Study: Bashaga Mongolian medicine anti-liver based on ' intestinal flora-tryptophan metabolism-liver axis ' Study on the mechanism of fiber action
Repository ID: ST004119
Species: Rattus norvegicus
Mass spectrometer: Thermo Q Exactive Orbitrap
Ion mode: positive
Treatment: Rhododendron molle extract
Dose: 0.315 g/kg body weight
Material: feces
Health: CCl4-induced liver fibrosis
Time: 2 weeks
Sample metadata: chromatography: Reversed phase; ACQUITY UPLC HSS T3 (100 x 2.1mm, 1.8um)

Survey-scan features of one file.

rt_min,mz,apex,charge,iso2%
2.80,271.129,1.0e6,-,-
2.80,342.166,1.0e6,-,-
2.80,211.108,9.9e5,-,-
2.80,242.113,9.6e5,-,-
2.80,287.124,9.6e5,-,-
2.80,182.068,9.5e5,-,-
2.80,237.123,9.2e5,-,-
2.80,182.118,9.1e5,-,-
2.80,315.155,8.9e5,-,-
2.80,256.129,8.9e5,-,-
2.80,189.123,8.9e5,-,-
2.80,227.103,8.8e5,-,-
2.80,230.102,8.5e5,-,-
2.80,151.062,8.4e5,-,-
2.80,342.155,8.2e5,-,-
2.80,371.181,8.2e5,-,-
2.80,287.160,8.1e5,-,-
2.80,270.134,7.9e5,-,-
2.80,327.155,7.6e5,-,-
2.80,172.133,7.4e5,-,-
2.80,258.145,7.1e5,-,-
2.80,126.055,7.0e5,-,-
2.80,216.134,6.8e5,-,-
2.80,156.077,6.7e5,-,-
2.80,260.197,6.7e5,-,-
2.80,288.155,6.3e5,-,-
2.80,210.076,6.3e5,-,-
2.80,309.144,6.2e5,-,-
2.80,232.118,6.1e5,-,-
2.80,239.103,6.1e5,-,-
2.80,127.039,6.1e5,-,-
2.80,296.160,5.9e5,-,-
2.80,228.123,5.6e5,-,-
2.80,160.097,5.4e5,-,-
2.80,299.124,5.4e5,-,-
2.80,282.145,5.3e5,-,-
2.80,312.145,5.1e5,-,-
2.80,357.166,5.0e5,-,-
2.80,138.091,4.9e5,-,-
2.80,185.092,4.8e5,-,-
2.80,167.081,4.7e5,-,-
2.80,111.044,4.6e5,-,-
2.80,142.086,4.6e5,-,-
2.80,219.134,4.5e5,-,-
2.80,328.150,4.5e5,-,-
2.80,185.129,4.4e5,-,-
2.80,140.034,4.4e5,-,-
2.80,298.140,4.4e5,-,-
2.80,273.181,4.3e5,-,-
2.80,399.176,4.1e5,-,-
2.80,326.171,4.1e5,-,-
2.80,359.181,4.0e5,-,-
2.80,170.093,4.0e5,-,-
2.80,273.108,3.8e5,-,-
2.80,280.129,3.6e5,-,-
2.80,330.166,3.4e5,-,-
2.80,387.176,3.4e5,-,-
2.80,173.129,3.3e5,-,-
2.80,285.156,3.3e5,-,-
2.80,267.098,3.2e5,-,-
2.80,294.145,3.2e5,-,-
2.80,278.160,3.1e5,-,-
2.80,369.165,3.1e5,-,-
2.80,340.187,3.0e5,-,-
2.80,260.113,3.0e5,-,-
2.80,314.160,3.0e5,-,-
2.80,225.087,2.8e5,-,-
2.80,272.113,2.7e5,-,-
2.84,180.102,2.4e6,-,-
2.84,212.092,2.4e6,-,-
2.84,215.139,2.1e6,-,-
2.84,225.123,1.8e6,-,-
2.84,214.119,1.6e6,-,-
2.84,245.150,1.5e6,-,-
2.84,285.145,1.5e6,-,-
2.84,148.039,1.3e6,-,-
2.84,194.081,1.2e6,-,-
2.84,183.051,1.2e6,-,-
2.84,252.123,9.9e5,-,-
2.84,238.107,9.1e5,-,-
2.84,183.113,9.0e5,-,-
2.84,260.149,8.9e5,-,-
2.84,265.118,7.9e5,-,-
2.84,224.139,6.7e5,-,-
2.84,269.113,6.4e5,-,-
2.84,301.140,5.4e5,-,-
2.84,354.202,5.4e5,-,-
2.84,300.155,5.4e5,-,-
2.84,207.113,5.4e5,-,-
2.84,284.161,5.3e5,-,-
2.84,278.150,5.1e5,-,-
2.84,318.166,4.6e5,-,-
2.84,216.087,4.5e5,-,-
2.84,312.155,4.3e5,-,-
2.84,325.139,4.2e5,-,-
2.84,283.140,3.7e5,-,-
2.84,266.150,3.2e5,-,-
2.84,328.186,2.9e5,-,-
2.84,113.060,2.5e5,-,-
2.87,228.134,1.6e6,-,-
